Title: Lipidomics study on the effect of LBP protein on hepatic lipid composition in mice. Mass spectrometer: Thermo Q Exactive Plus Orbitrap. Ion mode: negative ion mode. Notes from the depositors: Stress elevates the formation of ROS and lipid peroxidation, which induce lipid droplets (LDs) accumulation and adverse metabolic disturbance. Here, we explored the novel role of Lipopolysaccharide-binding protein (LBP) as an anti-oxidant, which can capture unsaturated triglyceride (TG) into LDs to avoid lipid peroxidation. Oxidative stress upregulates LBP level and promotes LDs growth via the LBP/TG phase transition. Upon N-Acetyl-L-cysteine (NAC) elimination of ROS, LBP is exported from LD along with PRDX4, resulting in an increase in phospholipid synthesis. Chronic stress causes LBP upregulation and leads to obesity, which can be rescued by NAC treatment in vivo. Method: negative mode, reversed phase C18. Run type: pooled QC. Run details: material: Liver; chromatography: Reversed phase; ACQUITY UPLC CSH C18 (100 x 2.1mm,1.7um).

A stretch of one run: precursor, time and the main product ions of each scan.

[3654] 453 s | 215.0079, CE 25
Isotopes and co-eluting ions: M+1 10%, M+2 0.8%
mz,intensity
214.9585,1
215.0079,100
215.1267,1

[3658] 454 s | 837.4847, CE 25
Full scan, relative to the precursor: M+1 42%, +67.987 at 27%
mz,intensity
152.9939,6
279.2308,100
507.2723,6
769.4979,69

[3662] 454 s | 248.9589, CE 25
mz,intensity
112.9838,100
180.9109,24

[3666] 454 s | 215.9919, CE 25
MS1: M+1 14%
mz,intensity
144.0071,2
215.9918,100

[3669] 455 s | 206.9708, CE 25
mz,intensity
118.9912,16
162.9810,100
206.9708,45

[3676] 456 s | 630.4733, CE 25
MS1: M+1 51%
mz,intensity
364.2505,100
630.4753,67

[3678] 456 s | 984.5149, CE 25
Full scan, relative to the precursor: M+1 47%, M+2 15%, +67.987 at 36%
mz,intensity
112.9837,100
180.9723,8

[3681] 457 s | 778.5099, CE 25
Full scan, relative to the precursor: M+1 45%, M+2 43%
mz,intensity
188.8132,2
253.2153,3
277.2139,4
583.6630,2
621.8676,2
778.5098,100

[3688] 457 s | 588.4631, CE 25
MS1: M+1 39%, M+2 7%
mz,intensity
147.1116,1
147.1260,1
301.5508,1
588.4633,100

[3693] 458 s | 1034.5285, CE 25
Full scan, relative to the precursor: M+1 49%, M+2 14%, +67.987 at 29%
mz,intensity
112.9838,100
180.9714,10

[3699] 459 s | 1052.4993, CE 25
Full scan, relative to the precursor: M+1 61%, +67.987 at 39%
mz,intensity
112.9838,100
180.9718,10
248.8986,6
248.9570,6

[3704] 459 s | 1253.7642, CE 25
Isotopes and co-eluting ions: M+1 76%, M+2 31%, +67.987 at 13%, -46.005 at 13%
mz,intensity
144.8910,7
277.1744,8
403.8951,6
437.2519,10
568.1648,6
655.4174,100
709.4233,14

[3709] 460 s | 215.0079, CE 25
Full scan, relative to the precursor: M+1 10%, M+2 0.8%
mz,intensity
214.9592,1
215.0079,100
215.0563,1

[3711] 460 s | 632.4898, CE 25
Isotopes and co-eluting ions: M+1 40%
mz,intensity
75.9251,1
158.1192,1
364.2496,3
406.2576,1
632.4892,100

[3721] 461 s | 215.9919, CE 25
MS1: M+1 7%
mz,intensity
144.0072,2
215.9914,100

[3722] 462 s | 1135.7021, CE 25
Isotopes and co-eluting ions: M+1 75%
mz,intensity
117.1470,3
205.1579,11
237.1110,4
257.1520,7
397.1833,4
567.3328,5
615.3474,15
657.3601,14
699.3784,4
711.3649,4
875.5246,46
917.5373,12
929.5385,5
1135.7021,100

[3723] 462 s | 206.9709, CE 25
mz,intensity
118.9912,16
162.9810,100
206.9708,46

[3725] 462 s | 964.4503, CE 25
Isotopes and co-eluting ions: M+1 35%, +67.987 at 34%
mz,intensity
110.9311,5
112.9837,7
152.9940,8
154.0826,4
197.2060,5
255.2321,17
378.4432,5
391.2221,21
518.2477,17
724.4698,5
741.4484,9
760.4904,11
828.4745,100
896.4645,47

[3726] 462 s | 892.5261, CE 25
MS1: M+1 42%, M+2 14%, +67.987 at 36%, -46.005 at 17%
mz,intensity
112.9838,100
279.2302,4

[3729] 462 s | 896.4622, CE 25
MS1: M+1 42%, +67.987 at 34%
mz,intensity
152.9939,21
255.2310,27
262.0077,6
327.2295,8
391.2230,30
431.2174,5
463.2236,4
518.2457,26
590.2501,7
741.4457,14
760.4880,5
828.4745,100
896.4661,15

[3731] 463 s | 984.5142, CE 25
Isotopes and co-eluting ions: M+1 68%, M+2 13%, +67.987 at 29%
mz,intensity
112.9838,100
180.9713,10

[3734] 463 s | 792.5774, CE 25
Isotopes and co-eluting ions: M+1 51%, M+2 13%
mz,intensity
78.0405,1
88.0636,4
140.0484,1
185.1584,1
269.2123,2
287.0840,2
459.2706,1
479.5490,1
588.4649,3
758.6887,1
792.5780,100

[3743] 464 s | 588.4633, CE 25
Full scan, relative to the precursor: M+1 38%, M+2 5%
mz,intensity
147.1114,1
588.4631,100

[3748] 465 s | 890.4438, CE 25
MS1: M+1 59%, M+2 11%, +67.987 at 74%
mz,intensity
112.9834,5
180.9198,6
236.9476,6
243.8160,4
254.9559,21
295.9831,22
375.1551,5
426.0983,4
580.2175,10
803.4103,15
890.4443,100

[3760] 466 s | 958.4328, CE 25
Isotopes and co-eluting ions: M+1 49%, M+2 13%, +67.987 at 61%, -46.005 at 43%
mz,intensity
126.9034,7
230.2806,7
254.9588,14
295.9836,9
534.2024,8
803.4114,16
890.4466,100

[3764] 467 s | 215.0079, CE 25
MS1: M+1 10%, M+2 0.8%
mz,intensity
215.0079,100
215.0563,1

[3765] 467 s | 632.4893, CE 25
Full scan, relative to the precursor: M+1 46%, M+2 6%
mz,intensity
110.9227,1
158.1195,1
169.0850,7
171.0997,1
255.2308,4
364.2501,4
384.3185,1
480.3110,1
632.4891,100

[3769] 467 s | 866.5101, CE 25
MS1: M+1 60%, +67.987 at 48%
mz,intensity
112.9838,100
279.2314,6

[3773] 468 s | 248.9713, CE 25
mz,intensity
112.9838,51
180.9105,12
248.9713,100

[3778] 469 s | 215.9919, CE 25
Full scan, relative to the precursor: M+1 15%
mz,intensity
144.0071,3
215.9917,100

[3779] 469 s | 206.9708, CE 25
mz,intensity
118.9913,14
162.9809,100
206.9709,45

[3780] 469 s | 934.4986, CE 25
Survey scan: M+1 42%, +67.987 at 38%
mz,intensity
104.9517,7
110.8980,4
112.9838,100
126.9020,5
129.1622,5
144.8816,6
146.0800,6
180.9710,7
217.1183,5
277.1202,53
278.1215,5
374.4228,5
438.0507,4
686.5005,5

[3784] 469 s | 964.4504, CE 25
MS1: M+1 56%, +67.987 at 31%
mz,intensity
327.0734,18
391.2211,20
427.3973,18
463.3032,18
518.2473,26
828.4769,100
896.4536,55

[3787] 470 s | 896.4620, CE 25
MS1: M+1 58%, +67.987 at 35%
mz,intensity
102.0274,6
152.9939,15
168.0238,6
255.2309,28
303.2307,16
391.2231,29
455.6599,6
518.2448,31
590.2427,9
741.4395,14
760.4810,7
828.4752,100
896.4578,21

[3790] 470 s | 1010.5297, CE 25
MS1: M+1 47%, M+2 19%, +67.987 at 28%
mz,intensity
110.9743,4
112.9838,100
180.9707,8
417.0079,4
857.5084,9
858.5171,7

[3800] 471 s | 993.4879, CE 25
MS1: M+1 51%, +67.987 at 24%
mz,intensity
241.0101,15
255.2307,12
303.2306,17
391.2228,9
553.2780,9
857.5140,100

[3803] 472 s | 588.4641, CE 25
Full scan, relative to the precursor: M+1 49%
mz,intensity
84.0164,2
142.9168,2
176.9501,2
197.1967,2
588.4635,100

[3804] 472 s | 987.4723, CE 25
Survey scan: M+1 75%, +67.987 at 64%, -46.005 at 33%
mz,intensity
236.9459,11
254.9577,6
342.9730,6
371.0044,10
398.9988,30
417.0090,100
609.2319,13
655.2396,21
657.2304,6
703.2385,13
895.4585,5

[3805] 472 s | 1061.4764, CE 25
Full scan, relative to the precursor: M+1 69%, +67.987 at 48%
mz,intensity
110.9229,7
187.9400,9
241.0098,12
255.2295,10
262.9926,9
303.2297,13
330.9794,14
391.2231,10
398.9692,14
548.6884,7
554.1709,6
742.8397,6
857.3443,9
857.5139,100

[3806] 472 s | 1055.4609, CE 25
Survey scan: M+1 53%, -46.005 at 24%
mz,intensity
215.2638,16
236.9480,21
324.9617,80
371.0018,18
392.9498,50
398.9965,36
417.0102,100
593.8813,19
655.2275,31
918.9885,20

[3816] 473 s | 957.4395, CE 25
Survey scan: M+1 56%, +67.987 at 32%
mz,intensity
96.9583,66
126.9035,43
303.2308,16
312.9400,59
326.9183,24
386.9753,26
397.4829,16
625.2054,86
657.1995,100
673.2056,92
784.5473,16
858.5221,27
859.5248,35
957.4366,71

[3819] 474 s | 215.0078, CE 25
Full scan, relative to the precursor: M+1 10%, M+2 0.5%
mz,intensity
214.9589,1
215.0079,100

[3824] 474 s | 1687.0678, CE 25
mz,intensity
83.4499,6
87.6441,7
130.5521,6
229.3190,11
241.0094,10
255.2312,16
301.5499,8
303.2304,16
391.2210,10
602.6020,7
857.5147,100
858.0163,7
1280.6793,6
1669.7341,8

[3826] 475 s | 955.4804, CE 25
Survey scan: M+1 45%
mz,intensity
93.9098,9
96.9583,97
146.9594,14
174.9540,28
241.0098,14
303.2310,18
391.3315,9
553.2731,11
727.7082,11
857.5135,100

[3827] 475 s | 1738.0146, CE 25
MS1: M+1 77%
mz,intensity
142.8914,25
176.2025,25
197.1827,27
208.5209,24
241.0107,34
301.5244,47
301.5575,51
303.2347,28
303.5840,23
379.4500,23
412.7955,25
762.6774,24
857.5135,100

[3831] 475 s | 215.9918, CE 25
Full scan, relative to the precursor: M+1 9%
mz,intensity
144.0070,3
215.9917,100

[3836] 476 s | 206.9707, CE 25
mz,intensity
118.9911,17
121.0276,4
162.9809,100
206.9708,47

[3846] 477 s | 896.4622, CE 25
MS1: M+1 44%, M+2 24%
mz,intensity
100.0053,9
112.9835,18
126.8478,7
153.9316,9
168.0271,9
192.9317,7
253.2155,48
283.2411,19
303.7249,8
327.2309,98
371.1415,8
450.2606,10
760.4883,100
828.4749,9

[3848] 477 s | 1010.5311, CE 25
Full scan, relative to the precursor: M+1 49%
mz,intensity
112.9837,100
230.2392,10
303.2307,10
630.0958,10
848.3022,10
877.7437,11

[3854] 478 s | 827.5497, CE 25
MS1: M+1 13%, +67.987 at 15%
mz,intensity
253.2150,37
254.2186,41
255.2215,15
259.2411,5
280.2344,6
303.1930,5
303.2308,76
304.2344,100
305.2373,58
306.2403,14
480.2956,5
765.5248,5
766.5325,22
767.5277,63

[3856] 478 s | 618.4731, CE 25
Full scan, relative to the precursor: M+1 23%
mz,intensity
78.6533,2
98.7080,1
106.4911,1
154.6159,1
202.0318,1
229.7000,2
237.3451,1
276.0869,1
301.5155,1
301.5518,2
618.4738,100

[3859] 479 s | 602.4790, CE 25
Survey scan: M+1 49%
mz,intensity
150.6150,1
602.4788,100

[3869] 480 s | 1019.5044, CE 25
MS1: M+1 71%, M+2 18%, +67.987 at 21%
mz,intensity
126.9035,6
241.0093,14
281.2468,16
303.2315,22
417.2412,10
579.2901,11
883.5303,100

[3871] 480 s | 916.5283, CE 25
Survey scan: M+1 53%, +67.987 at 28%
mz,intensity
112.9838,100

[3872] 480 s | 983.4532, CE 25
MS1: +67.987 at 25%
mz,intensity
96.9582,40
123.9440,15
312.9399,40
326.9179,24
386.9795,23
651.2164,100
660.5445,17
673.2047,44
884.5335,21
983.4545,25

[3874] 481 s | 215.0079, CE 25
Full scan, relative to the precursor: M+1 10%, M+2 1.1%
mz,intensity
214.9594,1
214.9685,1
215.0078,100
215.0563,1
215.1265,1

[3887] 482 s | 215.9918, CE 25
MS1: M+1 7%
mz,intensity
144.0069,2
215.9914,100

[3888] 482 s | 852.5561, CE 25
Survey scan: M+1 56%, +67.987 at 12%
mz,intensity
125.0954,47
157.1211,13
168.0411,9
171.1007,100
187.0957,14
201.1114,51
224.0678,6
255.2310,96
329.2479,8
330.2500,7
480.3052,9
634.4081,13
664.4142,7
792.5435,8

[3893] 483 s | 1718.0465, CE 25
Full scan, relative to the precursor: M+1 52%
mz,intensity
87.6453,28
112.5415,30
141.6527,30
241.0107,32
301.5437,87
308.1879,27
833.5069,65
883.5244,100
1532.7307,35

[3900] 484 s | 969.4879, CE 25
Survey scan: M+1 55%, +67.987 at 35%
mz,intensity
152.9946,4
241.0103,13
255.2313,12
279.2319,13
391.2250,11
553.2755,7
833.5133,100

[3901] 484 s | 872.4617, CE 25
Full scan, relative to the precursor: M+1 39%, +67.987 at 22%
mz,intensity
109.0384,5
152.9945,15
255.2311,22
262.0073,7
303.2320,11
391.2223,26
431.2171,6
439.2252,5
518.2488,25
566.2476,7
717.4426,12
804.4767,100
872.4611,23

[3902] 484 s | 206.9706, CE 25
mz,intensity
118.9912,16
162.9810,100
206.9708,48

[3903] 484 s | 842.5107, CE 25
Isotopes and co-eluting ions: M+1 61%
mz,intensity
110.9201,4
112.9838,100
255.2313,7
319.2252,4
804.4819,5

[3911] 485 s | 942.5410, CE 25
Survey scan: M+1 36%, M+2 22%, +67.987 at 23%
mz,intensity
95.9365,5
112.9838,100
440.8136,5
806.4814,5
874.4561,6

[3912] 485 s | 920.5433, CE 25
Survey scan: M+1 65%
mz,intensity
96.9585,7
112.9838,100
122.9502,5
146.9367,6
170.1454,5
201.1120,5
255.2304,5
504.4744,5
554.7985,4

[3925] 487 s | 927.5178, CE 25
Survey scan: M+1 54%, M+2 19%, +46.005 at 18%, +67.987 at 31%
mz,intensity
241.0093,14
279.2321,11
281.2457,14
417.2406,11
579.2897,8
859.5284,100

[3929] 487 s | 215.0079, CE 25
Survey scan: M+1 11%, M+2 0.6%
mz,intensity
215.0079,100
215.0467,1
215.0571,1

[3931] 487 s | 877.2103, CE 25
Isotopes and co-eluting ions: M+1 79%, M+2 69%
mz,intensity
91.0203,65
96.9583,21
165.0390,67
223.0263,100
239.0577,35
279.2309,16
280.2334,15
281.2461,14
297.0450,11
303.2304,22
304.2338,27
327.2300,13
328.2341,15
816.5388,49

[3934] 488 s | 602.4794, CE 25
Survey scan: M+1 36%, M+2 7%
mz,intensity
129.1079,1
144.8701,2
168.0133,1
285.0812,1
602.4788,100

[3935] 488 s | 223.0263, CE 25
mz,intensity
89.9804,1
92.0658,1
117.0343,1
144.8545,1
179.1057,2
223.0263,100

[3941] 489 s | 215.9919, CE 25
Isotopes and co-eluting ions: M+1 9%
mz,intensity
144.0073,2
215.9914,100

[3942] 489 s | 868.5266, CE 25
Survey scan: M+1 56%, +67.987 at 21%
mz,intensity
112.9838,100

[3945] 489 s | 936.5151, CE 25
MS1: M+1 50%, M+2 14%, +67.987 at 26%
mz,intensity
112.9838,100
180.9717,10

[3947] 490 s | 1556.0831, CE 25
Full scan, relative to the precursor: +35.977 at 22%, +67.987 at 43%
mz,intensity
253.2154,34
279.2308,100
280.2339,4
478.2910,5
740.5193,72
741.5244,7

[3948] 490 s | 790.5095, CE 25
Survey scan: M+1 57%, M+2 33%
mz,intensity
168.0413,5
253.2153,7
259.2406,8
279.2309,87
303.2307,100
504.3074,7
740.5188,9

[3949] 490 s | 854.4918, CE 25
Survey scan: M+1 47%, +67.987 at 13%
mz,intensity
96.9584,11
279.2312,100
280.2343,23
281.2377,11
283.2411,35
303.2310,27
304.2337,46
305.2372,28
306.2397,11
327.2308,80
476.2721,14
786.5023,58
793.5419,16
794.5498,17

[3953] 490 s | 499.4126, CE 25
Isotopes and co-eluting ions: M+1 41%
mz,intensity
97.0636,3
106.0167,2
125.0955,30
187.0958,16
231.2319,3
238.8757,2
243.1217,14
255.2308,29
261.1313,14
499.4158,100

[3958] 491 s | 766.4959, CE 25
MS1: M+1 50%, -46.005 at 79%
mz,intensity
168.0414,11
179.0884,6
230.2680,9
255.2307,44
302.2178,16
303.2308,100
407.6865,6
705.5605,13
706.5558,37

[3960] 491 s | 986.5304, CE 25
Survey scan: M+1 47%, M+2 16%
mz,intensity
112.9839,100
180.9708,7
856.0139,5

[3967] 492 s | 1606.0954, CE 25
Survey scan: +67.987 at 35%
mz,intensity
168.0416,4
253.2154,26
259.2408,4
279.2309,100
301.2148,6
302.2187,4
303.2308,70
504.3049,7
740.5189,53
765.5230,5
790.5355,58

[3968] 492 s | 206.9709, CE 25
mz,intensity
118.9913,16
162.9810,100
206.9710,44

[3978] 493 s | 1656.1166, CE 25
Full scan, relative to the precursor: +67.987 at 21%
mz,intensity
279.2310,42
303.2307,100
504.3052,8
790.5353,77
791.5435,6

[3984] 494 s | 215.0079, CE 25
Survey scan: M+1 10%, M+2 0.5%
mz,intensity
214.9590,1
215.0079,100

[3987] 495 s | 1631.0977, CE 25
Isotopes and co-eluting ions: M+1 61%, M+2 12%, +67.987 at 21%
mz,intensity
168.0411,5
255.2309,36
257.2258,12
259.2402,6
279.2308,44
301.2151,74
303.2307,100
304.2351,6
480.3068,9
504.3065,10
764.5192,75
765.5189,6
790.5334,71
791.5382,5

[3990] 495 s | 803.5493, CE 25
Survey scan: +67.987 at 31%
mz,intensity
92.9671,5
226.9537,7
226.9757,10
253.2150,21
254.2191,27
255.2216,16
279.2306,62
280.2343,100
281.2372,44
282.2392,12
328.2366,7
741.5230,8
742.5257,7
743.5276,73

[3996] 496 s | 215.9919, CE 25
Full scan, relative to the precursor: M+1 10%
mz,intensity
144.0070,2
215.9916,100

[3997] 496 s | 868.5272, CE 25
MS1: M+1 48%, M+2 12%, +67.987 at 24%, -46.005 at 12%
mz,intensity
112.9838,100

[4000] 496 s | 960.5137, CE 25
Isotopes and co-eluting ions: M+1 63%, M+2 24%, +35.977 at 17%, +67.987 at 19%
mz,intensity
112.9838,100
180.9714,8

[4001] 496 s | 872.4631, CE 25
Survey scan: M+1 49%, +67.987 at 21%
mz,intensity
112.9837,10
152.9940,7
196.0345,4
241.0094,7
253.2149,33
259.2419,8
269.2468,7
303.2304,100
450.2588,9
736.4867,74
804.4729,10

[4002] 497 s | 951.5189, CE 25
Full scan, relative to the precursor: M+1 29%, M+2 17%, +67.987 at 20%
mz,intensity
152.9938,7
241.0096,14
283.1313,4
283.2631,17
301.2134,12
419.2526,13
581.3109,6
883.5304,100

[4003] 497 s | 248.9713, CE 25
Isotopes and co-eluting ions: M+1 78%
mz,intensity
99.9238,1
112.9836,7
180.9101,2
212.0128,1
248.9712,100
